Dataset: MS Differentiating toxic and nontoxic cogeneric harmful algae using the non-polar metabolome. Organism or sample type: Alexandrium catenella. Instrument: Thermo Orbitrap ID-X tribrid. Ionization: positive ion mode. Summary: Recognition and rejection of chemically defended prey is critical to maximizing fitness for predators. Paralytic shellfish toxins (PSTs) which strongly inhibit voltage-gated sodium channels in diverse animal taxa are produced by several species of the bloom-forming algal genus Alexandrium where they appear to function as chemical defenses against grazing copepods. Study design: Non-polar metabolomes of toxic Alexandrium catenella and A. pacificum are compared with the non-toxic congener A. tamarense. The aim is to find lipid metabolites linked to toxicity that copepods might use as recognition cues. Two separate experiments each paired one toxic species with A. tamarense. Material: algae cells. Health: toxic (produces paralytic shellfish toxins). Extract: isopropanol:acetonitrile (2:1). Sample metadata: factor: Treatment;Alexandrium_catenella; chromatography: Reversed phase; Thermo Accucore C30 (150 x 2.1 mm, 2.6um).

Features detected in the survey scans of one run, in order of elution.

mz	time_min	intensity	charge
806.796	9.34	5.6e5	1
1119.026	9.34	4.2e5	-
794.681	9.35	1.2e6	1
1127.919	9.36	1.3e6	1
413.266	9.36	1.3e6	1
301.141	9.36	3.9e5	-
1148.979	9.37	2.9e6	1
1020.875	9.37	7.7e5	1
1193.042	9.37	7.5e5	1
1153.935	9.37	6.1e5	-
1315.203	9.38	5.4e5	1
458.420	9.39	8.7e5	-
1171.058	9.39	5.9e5	1
1207.058	9.39	5.7e5	1
1174.995	9.39	5.1e5	-
1277.042	9.39	3.6e5	1
1100.979	9.40	3.4e6	1
1155.950	9.40	2.2e6	1
1221.073	9.40	1.3e6	1
1235.089	9.40	1.3e6	1
956.864	9.40	1.0e6	1
1105.935	9.40	8.0e5	1
1011.835	9.40	6.8e5	1
472.436	9.40	4.8e5	-
1090.974	9.40	4.5e5	1
1077.962	9.40	4.3e5	1
1185.073	9.40	4.3e5	1
1048.948	9.41	2.5e6	-
1181.966	9.41	9.2e5	1
1195.057	9.41	6.6e5	1
1261.105	9.41	5.5e5	1
1247.089	9.41	5.5e5	1
1129.934	9.42	9.4e5	1
892.833	9.42	6.0e5	-
1203.026	9.42	1.6e6	1
985.820	9.42	1.6e6	1
1064.958	9.42	1.1e6	1
920.901	9.42	8.4e5	1
1209.073	9.42	5.9e5	1
916.870	9.42	5.1e5	1
935.804	9.42	3.6e5	1
954.849	9.43	1.7e6	1
1050.943	9.43	1.5e6	1
1058.911	9.43	1.2e6	1
841.762	9.43	9.6e5	1
906.885	9.43	9.0e5	-
907.889	9.43	8.4e5	1
960.932	9.43	8.3e5	1
894.885	9.43	7.5e5	1
974.948	9.43	6.5e5	1
895.809	9.43	5.0e5	1
1000.927	9.43	4.5e5	1
1014.943	9.43	3.6e5	1
864.838	9.44	1.0e6	1
880.870	9.44	9.0e5	1
815.747	9.44	5.6e5	1
1329.073	9.44	4.1e5	1
1303.058	9.45	8.5e5	1
1147.058	9.48	1.9e6	1
1081.935	9.48	1.8e6	1
1016.958	9.48	1.7e6	1
1126.995	9.48	8.8e5	1
1055.919	9.48	3.6e5	1
1050.964	9.49	2.1e6	1
1002.943	9.49	2.0e6	1
1161.073	9.49	1.3e6	1
982.880	9.49	1.2e6	1
937.820	9.49	1.2e6	1
956.864	9.49	1.2e6	1
935.874	9.49	9.9e5	1
1154.014	9.49	6.5e5	-
832.812	9.49	3.9e5	1
1795.663	9.50	2.9e6	1
1107.950	9.50	1.3e6	1
1187.089	9.50	9.5e5	1
1821.679	9.50	8.0e5	1
948.896	9.50	6.3e5	1
1800.619	9.50	5.5e5	1
577.519	9.50	4.4e5	1
1769.648	9.50	3.7e5	1
1173.073	9.51	1.4e6	1
962.911	9.51	1.3e6	1
806.796	9.51	8.8e5	1
938.854	9.51	5.5e5	1
607.566	9.51	3.8e5	1
1229.042	9.52	1.3e6	1
950.911	9.52	9.1e5	1
964.927	9.52	6.9e5	1
1557.450	9.52	6.3e5	1
1333.250	9.53	1.1e6	1
1302.208	9.53	5.6e5	1
668.634	9.54	2.2e6	1
371.316	9.54	1.8e6	1
1969.835	9.54	1.5e6	1
338.342	9.54	1.0e6	1
1209.997	9.54	4.6e5	1
1974.790	9.54	4.5e5	1
1359.266	9.54	4.4e5	1
1275.120	9.54	4.1e5	1
369.352	9.54	2.8e6	1
1129.011	9.54	2.0e6	1
1307.235	9.54	1.3e6	1
1183.982	9.54	1.3e6	1
1249.105	9.54	9.5e5	1
1957.835	9.54	6.5e5	1
1324.190	9.54	4.9e5	1
1155.026	9.54	4.2e5	1
1943.819	9.55	1.0e6	1
836.728	9.55	6.1e5	-
1263.120	9.55	5.9e5	1
837.732	9.55	5.5e5	1
1917.804	9.55	5.5e5	1
1281.219	9.55	5.0e5	1
1931.820	9.55	4.2e5	1
279.159	9.56	1.5e6	1
1347.266	9.56	1.3e6	1
984.896	9.57	1.1e6	1
1267.203	9.57	1.0e6	1
1119.005	9.57	7.2e5	1
958.880	9.58	3.6e6	1
1092.990	9.58	1.2e6	1
1079.977	9.58	1.2e6	1
1039.867	9.58	6.1e5	1
1232.058	9.58	4.4e5	1
1028.958	9.58	4.1e5	1
1013.851	9.59	1.0e6	1
1060.927	9.60	6.1e5	1
1189.104	9.61	3.8e6	1
838.823	9.61	1.5e6	1
922.786	9.61	1.2e6	1
848.771	9.61	9.7e5	1
894.755	9.61	6.4e5	1
823.758	9.61	5.9e5	-
878.818	9.61	5.5e5	-
868.739	9.61	4.1e5	1
968.770	9.61	3.8e5	1
1078.995	9.62	2.3e6	1
986.911	9.62	7.3e5	1
1157.042	9.62	7.1e5	1
1083.950	9.62	3.9e5	1
965.851	9.63	4.9e5	1
1201.104	9.64	1.0e6	1
1135.981	9.64	9.9e5	1
1030.974	9.64	9.4e5	1
1215.120	9.64	8.8e5	1
1044.989	9.64	7.4e5	1
1257.073	9.65	1.1e6	1
1411.152	9.65	3.8e5	1
939.835	9.66	3.4e6	1
990.942	9.66	4.1e5	1
963.915	9.66	3.7e5	-
978.942	9.67	6.9e5	1
992.958	9.67	5.5e5	1
480.396	9.67	4.9e5	-
913.820	9.67	4.1e5	1
1241.021	9.68	9.7e5	1
1260.092	9.69	3.5e5	1
1403.328	9.72	3.3e6	1
1036.927	9.72	1.1e6	1
1408.284	9.72	4.4e5	1
1386.302	9.72	4.4e5	1
1159.058	9.73	1.8e6	1
1377.313	9.73	1.2e6	1
1203.120	9.74	2.4e6	1
1217.136	9.74	1.8e6	1
1088.958	9.74	6.6e5	1
1137.997	9.75	2.3e6	1
1107.026	9.75	7.8e5	1
1351.297	9.75	4.5e5	1
1335.274	9.76	3.6e5	1
922.786	9.79	2.5e6	1
822.755	9.79	2.1e6	1
876.802	9.79	2.0e6	1
848.771	9.79	1.9e6	1
894.755	9.79	1.8e6	1
850.786	9.79	1.5e6	1
868.739	9.79	1.4e6	1
896.770	9.79	1.1e6	1
968.770	9.79	9.6e5	1
794.723	9.79	7.0e5	1
886.692	9.79	6.8e5	-
940.739	9.79	5.5e5	1
948.802	9.79	5.4e5	1
846.755	9.79	5.0e5	1
818.724	9.79	4.9e5	1
860.677	9.79	4.8e5	-
918.755	9.79	4.4e5	-
888.708	9.79	4.2e5	-
879.821	9.79	4.0e5	-
872.771	9.79	3.9e5	1
994.786	9.79	3.7e5	1
700.627	9.79	3.6e5	1
967.866	9.80	3.4e6	1
493.408	9.80	1.7e6	-
448.327	9.80	6.8e5	-
1059.005	9.80	6.2e5	1
464.373	9.80	5.5e5	-
1073.021	9.80	4.1e5	1
993.882	9.80	3.7e5	1
936.896	9.81	1.6e6	1
